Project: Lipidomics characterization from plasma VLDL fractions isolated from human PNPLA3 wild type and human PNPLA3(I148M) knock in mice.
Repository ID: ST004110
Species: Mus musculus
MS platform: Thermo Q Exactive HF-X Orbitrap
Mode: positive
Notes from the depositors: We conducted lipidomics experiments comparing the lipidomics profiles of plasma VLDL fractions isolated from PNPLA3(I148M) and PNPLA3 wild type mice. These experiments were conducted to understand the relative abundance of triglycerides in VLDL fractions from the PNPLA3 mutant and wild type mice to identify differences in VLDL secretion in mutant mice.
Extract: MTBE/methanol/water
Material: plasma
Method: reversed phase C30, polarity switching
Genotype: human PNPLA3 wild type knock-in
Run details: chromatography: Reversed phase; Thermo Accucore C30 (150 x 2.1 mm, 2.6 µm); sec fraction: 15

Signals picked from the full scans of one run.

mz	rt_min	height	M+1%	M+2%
208.1333	12.92	1.4e5	-	-
629.5033	12.92	1.2e5	-	-
331.2088	12.92	1.1e5	-	-
701.4101	12.94	2.4e5	51	-
765.5380	12.94	1.5e5	-	-
306.0312	12.94	1.2e5	-	-
722.5016	12.96	1.6e5	-	-
734.5110	12.96	1.4e5	-	-
766.5395	12.96	1.3e5	-	-
727.4663	12.97	3.6e5	-	-
687.4428	12.97	3.3e5	-	-
666.4638	12.97	2.0e5	-	-
268.1762	12.97	1.8e5	-	-
699.6403	12.97	1.7e5	-	-
356.9092	12.97	1.5e5	-	-
331.0313	12.97	1.0e5	-	-
213.1096	12.99	2.6e5	-	-
267.1930	12.99	1.4e5	-	-
295.2131	12.99	1.0e5	-	-
453.3254	13.00	1.7e5	-	-
280.0967	13.00	1.4e5	-	-
203.1503	13.00	1.2e5	-	-
736.5069	13.02	4.1e5	-	-
709.5170	13.02	2.1e5	-	-
392.2878	13.02	1.2e5	-	-
792.5432	13.03	2.9e5	63	-
251.1252	13.03	1.2e5	-	-
776.5474	13.05	3.1e5	-	-
778.5552	13.05	1.6e5	-	-
721.5081	13.06	3.0e5	-	-
834.5736	13.06	1.7e5	-	-
369.2977	13.06	1.6e5	-	-
204.1240	13.06	1.3e5	-	-
295.2242	13.07	1.4e5	-	-
323.1454	13.07	1.4e5	-	-
567.4926	13.07	1.2e5	-	-
414.2697	13.07	1.1e5	-	-
207.1493	13.07	1.0e5	-	-
309.2277	13.09	2.3e5	-	-
252.1447	13.09	1.7e5	-	-
837.5920	13.10	4.2e5	65	-
733.5069	13.10	3.2e5	-	-
430.3639	13.10	2.0e5	-	-
293.1722	13.10	1.5e5	-	-
311.1826	13.10	1.5e5	-	-
295.2491	13.10	1.4e5	-	-
753.2336	13.12	3.8e5	84	-
223.0699	13.12	2.8e5	-	-
680.5775	13.12	2.8e5	-	-
717.6145	13.12	2.4e5	-	-
243.1563	13.12	2.3e5	-	-
396.2840	13.12	2.1e5	-	-
265.0035	13.12	2.1e5	-	-
344.0470	13.12	1.5e5	-	-
211.0927	13.12	1.4e5	-	-
224.9579	13.13	4.2e5	-	-
725.6888	13.13	3.3e5	-	-
891.6516	13.13	2.6e5	-	-
301.1620	13.13	2.2e5	-	-
226.1299	13.13	2.2e5	-	-
244.1405	13.13	1.7e5	-	-
338.2174	13.13	1.4e5	-	-
911.5714	13.15	3.1e5	57	-
753.9789	13.15	2.5e5	-	-
663.4216	13.15	2.4e5	-	-
726.6122	13.15	2.3e5	-	-
265.0908	13.15	2.1e5	-	-
327.1775	13.15	1.8e5	-	-
679.6363	13.15	1.8e5	-	-
248.1353	13.15	1.8e5	-	-
517.2566	13.15	1.8e5	-	-
709.6913	13.15	1.3e5	-	-
1152.4020	13.16	3.1e5	-	-
294.1550	13.16	2.4e5	-	-
745.6929	13.16	2.2e5	-	-
875.7577	13.16	2.0e5	-	-
751.6355	13.16	2.0e5	-	-
337.1603	13.16	1.4e5	-	-
791.5684	13.18	4.6e5	-	-
739.5738	13.18	3.6e5	-	-
797.6498	13.18	3.3e5	-	-
743.6774	13.18	3.3e5	-	-
301.4874	13.18	1.4e5	-	-
808.5857	13.19	3.9e5	-	-
770.6913	13.19	3.9e5	-	-
759.6721	13.19	3.8e5	-	-
786.6837	13.19	3.2e5	-	-
814.7159	13.19	2.2e5	-	-
785.6863	13.19	2.1e5	-	-
747.5629	13.19	1.9e5	-	-
323.1827	13.21	1.8e5	-	-
338.1080	13.24	2.0e5	-	-
744.6733	13.24	2.0e5	-	-
859.7614	13.24	1.6e5	-	-
736.5082	13.24	1.4e5	-	-
833.5707	13.24	1.2e5	-	-
255.1450	13.24	1.2e5	-	-
233.1537	13.24	1.2e5	-	-
271.1765	13.24	1.1e5	-	-
395.3550	13.25	2.5e5	-	-
740.5780	13.25	2.3e5	-	-
341.1933	13.25	2.3e5	-	-
281.1221	13.25	1.8e5	-	-
258.1562	13.25	1.7e5	-	-
263.1868	13.25	1.4e5	-	-
331.2090	13.25	1.2e5	-	-
705.5911	13.27	2.4e5	-	-
735.6382	13.27	2.1e5	-	-
309.2034	13.27	1.6e5	-	-
323.2190	13.27	1.5e5	-	-
333.2398	13.27	1.5e5	-	-
215.1756	13.27	1.4e5	-	-
267.1931	13.27	1.4e5	-	-
280.1761	13.27	1.3e5	-	-
214.1803	13.27	1.3e5	-	-
203.1505	13.27	1.3e5	-	-
266.1729	13.27	1.3e5	-	-
240.1530	13.27	1.2e5	-	-
339.2141	13.27	1.2e5	-	-
266.1476	13.27	1.2e5	-	-
719.6504	13.28	1.5e5	-	-
601.4722	13.28	1.4e5	-	-
429.3187	13.28	1.3e5	-	-
710.6169	13.28	1.0e5	-	-
269.1607	13.30	2.5e5	-	-
536.6137	13.30	1.9e5	-	-
343.1541	13.30	1.9e5	-	-
810.5989	13.30	1.8e5	-	-
384.3474	13.30	1.7e5	-	-
714.6586	13.30	1.4e5	-	-
330.0314	13.30	1.3e5	-	-
287.1829	13.30	1.1e5	-	-
306.0314	13.30	1.1e5	-	-
747.5666	13.31	1.4e5	-	-
220.9347	13.33	1.4e5	-	-
216.1458	13.33	1.2e5	-	-
243.1564	13.34	2.6e5	-	-
689.6439	13.34	1.7e5	-	-
356.2854	13.34	1.0e5	-	-
496.3851	13.34	1.0e5	-	-
343.2244	13.36	1.0e5	-	-
238.1661	13.36	1.0e5	-	-
682.5414	13.37	3.5e5	50	-
293.2088	13.39	1.3e5	-	-
313.1620	13.39	1.2e5	-	-
311.2558	13.40	1.3e5	-	-
365.1927	13.40	1.0e5	-	-
240.1707	13.40	1.0e5	-	-
668.6187	13.42	2.3e5	-	-
216.1596	13.42	1.3e5	-	-
392.2880	13.42	1.1e5	-	-
270.1560	13.42	1.1e5	-	-
542.4274	13.42	1.0e5	-	-
256.0869	13.43	1.4e5	-	-
679.6350	13.43	1.3e5	-	-
280.0968	13.43	1.3e5	-	-
476.3070	13.43	1.1e5	-	-
353.1935	13.43	1.1e5	-	-
249.1462	13.43	1.1e5	-	-
796.5861	13.45	2.1e5	42	-
226.0993	13.45	1.1e5	-	-
733.5493	13.48	2.6e5	-	-
275.1240	13.48	2.4e5	-	-
710.5615	13.48	2.1e5	-	-
262.1131	13.48	1.9e5	-	-
297.2035	13.48	1.7e5	-	-
242.1612	13.48	1.5e5	-	-
235.1916	13.48	1.3e5	-	-
295.2129	13.48	1.1e5	-	-
266.2227	13.48	1.0e5	-	-
381.3405	13.49	1.2e5	-	-
230.1752	13.49	1.1e5	-	-
335.2192	13.49	1.0e5	-	-
323.1456	13.51	1.5e5	-	-
706.5943	13.51	1.1e5	-	-
344.0472	13.52	1.3e5	-	-
208.1333	13.52	1.2e5	-	-
356.9094	13.54	1.3e5	-	-
343.0450	13.54	1.2e5	-	-
277.2021	13.54	1.1e5	-	-
224.9584	13.54	1.1e5	-	-
245.1721	13.55	1.8e5	-	-
207.0854	13.55	1.5e5	-	-
717.6144	13.55	1.4e5	-	-
512.3014	13.55	1.4e5	-	-
222.1348	13.55	1.3e5	-	-
295.2493	13.55	1.1e5	-	-
780.6356	13.56	3.4e5	46	-
224.1502	13.56	1.5e5	-	-
279.1575	13.56	1.4e5	-	-
356.2853	13.56	1.3e5	-	-
263.1867	13.56	1.2e5	-	-
340.3324	13.56	1.1e5	-	-
211.1693	13.58	1.0e5	-	-
378.3212	13.59	1.1e5	-	-
327.2018	13.59	1.0e5	-	-
295.1514	13.61	1.0e5	-	-
269.1720	13.63	2.6e5	-	-
275.2775	13.63	1.1e5	-	-
768.5908	13.64	1.8e5	-	-
274.2014	13.64	1.8e5	-	-
281.1723	13.64	1.7e5	-	-
309.1672	13.64	1.1e5	-	-
266.1477	13.64	1.1e5	-	-
341.1572	13.64	1.1e5	-	-
240.1809	13.66	1.2e5	-	-
561.5723	13.66	1.0e5	-	-
536.6135	13.67	4.7e5	38	-
772.5857	13.67	2.5e5	53	-
496.3852	13.68	1.5e5	-	-
704.5223	13.68	1.3e5	-	-
306.0312	13.68	1.0e5	-	-
254.1611	13.73	1.4e5	-	-
218.1081	13.74	1.4e5	-	-
393.3352	13.74	1.1e5	-	-
245.1362	13.74	1.1e5	-	-
801.7210	13.76	2.1e5	-	-
794.6067	13.76	1.4e5	-	-
305.0292	13.76	1.2e5	-	-
373.1832	13.76	1.1e5	-	-
229.1048	13.79	1.3e5	-	-
210.0985	13.79	1.0e5	-	-
294.2279	13.80	1.1e5	-	-
715.6676	13.82	4.2e5	38	-
730.6859	13.82	3.2e5	73	-
693.6876	13.83	3.7e5	46	-
658.5416	13.83	2.4e5	54	-
737.6447	13.83	1.8e5	-	-
307.2491	13.83	1.4e5	-	-
546.2859	13.83	1.3e5	-	-
225.1961	13.85	1.1e5	-	-
430.3644	13.85	1.1e5	-	-
288.9219	13.86	2.0e5	-	-
251.1254	13.86	1.4e5	-	-
216.1595	13.86	1.1e5	-	-
666.5856	13.88	2.4e5	-	-
214.1802	13.88	1.1e5	-	-
294.9390	13.89	1.5e5	-	-
306.0315	13.92	1.1e5	-	-
731.6073	13.93	1.4e5	-	-
518.5148	13.93	1.4e5	-	-
323.1827	13.93	1.3e5	-	-
748.5216	13.93	1.2e5	-	-
240.1706	13.93	1.1e5	-	-
577.5133	13.95	1.2e5	-	-
240.1900	13.95	1.1e5	-	-
243.0194	13.96	1.2e5	-	-
305.0291	13.96	1.1e5	-	-
691.5987	13.98	1.2e5	-	-
278.1603	13.99	1.1e5	-	-
321.2641	13.99	1.0e5	-	-
629.5038	14.04	1.1e5	-	-
645.4986	14.05	1.1e5	-	-
277.2020	14.05	1.1e5	-	-
353.1933	14.05	1.1e5	-	-
248.0454	14.05	1.1e5	-	-
238.1661	14.05	1.0e5	-	-
604.5515	14.07	1.2e5	-	-
287.1828	14.07	1.1e5	-	-
256.1908	14.08	1.1e5	-	-
222.1714	14.10	1.1e5	-	-
249.1464	14.11	1.3e5	-	-
782.5690	14.13	1.8e5	-	-
770.6904	14.13	1.2e5	-	-
204.1240	14.13	1.2e5	-	-
275.2776	14.13	1.1e5	-	-
405.1257	14.14	1.6e5	-	-
256.0871	14.14	1.5e5	-	-
432.2383	14.14	1.2e5	-	-
306.0313	14.14	1.2e5	-	-
214.1802	14.16	1.2e5	-	-
235.1916	14.16	1.0e5	-	-
209.1649	14.17	1.2e5	-	-
265.1774	14.17	1.1e5	-	-
429.3189	14.19	1.2e5	-	-
203.1505	14.19	1.2e5	-	-
241.0697	14.19	1.1e5	-	-
240.1899	14.23	1.1e5	-	-
634.5412	14.25	4.6e5	49	-
792.5536	14.25	1.7e5	-	-
546.2859	14.25	1.1e5	-	-
241.0957	14.26	1.3e5	-	-
305.0294	14.26	1.1e5	-	-
639.4967	14.26	1.0e5	-	-
537.3955	14.28	3.8e5	35	-
452.3584	14.28	1.3e5	-	-
216.1595	14.28	1.1e5	-	-
259.1519	14.28	1.0e5	-	-
532.4399	14.29	2.4e5	-	-
517.2569	14.29	1.5e5	-	-
366.1395	14.29	1.5e5	-	-
836.6169	14.29	1.4e5	-	-
329.0293	14.29	1.1e5	-	-
605.5989	14.29	1.0e5	-	-
740.5796	14.30	1.2e5	-	-
268.1022	14.30	1.2e5	-	-
668.6180	14.30	1.1e5	-	-
832.5834	14.32	1.5e5	-	-
219.0859	14.32	1.1e5	-	-
235.1302	14.33	2.1e5	-	-
337.1379	14.33	1.1e5	-	-
559.5179	14.35	2.1e5	-	-
309.1305	14.35	1.4e5	-	-
315.1225	14.38	1.7e5	-	-
226.0992	14.38	1.3e5	-	-
392.2880	14.38	1.1e5	-	-
249.1463	14.38	1.1e5	-	-
364.3057	14.38	1.0e5	-	-
222.1349	14.39	1.3e5	-	-
537.5360	14.41	3.8e5	42	-
246.2428	14.41	1.3e5	-	-
476.3069	14.41	1.2e5	-	-
645.4985	14.41	1.2e5	-	-
430.3645	14.41	1.1e5	-	-
224.9566	14.42	1.7e5	-	-
665.5998	14.42	1.4e5	-	-
1070.9423	14.42	1.3e5	-	-
275.2773	14.42	1.1e5	-	-
258.1561	14.42	1.1e5	-	-
1112.9673	14.44	1.4e5	97	-
1041.9284	14.45	3.4e5	-	-
245.9632	14.45	2.7e5	-	-
1098.9756	14.45	1.7e5	-	-
245.9712	14.45	1.7e5	-	-
246.2141	14.45	1.7e5	-	-
224.9591	14.45	1.4e5	-	-
748.5224	14.45	1.4e5	-	-
305.1572	14.45	1.3e5	-	-
251.4588	14.45	1.2e5	-	-
372.2804	14.45	1.2e5	-	-
413.3240	14.45	1.2e5	-	-
209.1648	14.45	1.2e5	-	-
1068.9426	14.47	4.4e5	74	-
1003.8416	14.47	4.2e5	73	-
981.8600	14.47	4.0e5	86	-
998.8873	14.47	3.2e5	59	-
1158.0133	14.47	2.5e5	86	-
1067.9447	14.47	2.3e5	-	-
1096.9705	14.47	1.9e5	-	-
1053.9280	14.47	1.7e5	-	-
220.9347	14.47	1.3e5	-	-
261.1962	14.47	1.2e5	-	-
381.3404	14.47	1.2e5	-	-
246.1207	14.47	1.0e5	-	-
1051.9712	14.48	2.2e5	-	-
1007.9413	14.48	1.7e5	81	-
331.2091	14.48	1.5e5	-	-
302.3054	14.48	1.3e5	-	-
233.1537	14.50	1.3e5	-	-
240.1899	14.50	1.2e5	-	-
309.1673	14.50	1.2e5	-	-
961.8908	14.51	1.7e5	81	-
1048.9733	14.51	1.6e5	-	-
668.6177	14.51	1.5e5	-	-
790.5896	14.51	1.4e5	-	-
240.1809	14.53	1.3e5	-	-
279.1574	14.53	1.2e5	-	-
305.0290	14.53	1.1e5	-	-
266.1476	14.54	1.2e5	-	-
224.9578	14.56	1.2e5	-	-
335.2551	14.59	1.3e5	-	-
294.2278	14.59	1.2e5	-	-
330.0313	14.59	1.1e5	-	-
321.2642	14.59	1.1e5	-	-
337.1379	14.59	1.1e5	-	-
227.2117	14.59	1.1e5	-	-
808.5830	14.60	2.2e5	-	-
256.0868	14.60	1.4e5	-	-
494.4764	14.60	1.3e5	-	-
218.1081	14.60	1.3e5	-	-
265.0908	14.60	1.2e5	-	-
307.2490	14.60	1.2e5	-	-
546.2857	14.60	1.1e5	-	-
215.2200	14.60	1.1e5	-	-
335.2190	14.60	1.0e5	-	-
768.5548	14.61	2.9e5	57	-
637.6249	14.63	1.2e5	-	-
222.1349	14.63	1.1e5	-	-
313.1620	14.64	1.6e5	-	-
340.3322	14.64	1.1e5	-	-
294.9389	14.64	1.0e5	-	-
560.5249	14.66	2.4e5	-	-
625.5770	14.66	1.6e5	-	-
565.4806	14.66	1.1e5	-	-
429.3188	14.67	1.3e5	-	-
306.0314	14.67	1.3e5	-	-
305.0291	14.67	1.1e5	-	-
270.1559	14.69	1.2e5	-	-
221.1012	14.69	1.1e5	-	-
430.3640	14.70	1.1e5	-	-
647.5592	14.72	3.1e5	38	-
268.1021	14.72	1.2e5	-	-
243.0194	14.72	1.2e5	-	-
684.5567	14.73	2.5e5	45	-
251.1254	14.73	1.4e5	-	-
293.2087	14.75	1.4e5	-	-
309.1306	14.75	1.3e5	-	-
476.3069	14.76	1.2e5	-	-
215.1755	14.78	1.0e5	-	-
372.2800	14.79	1.2e5	-	-
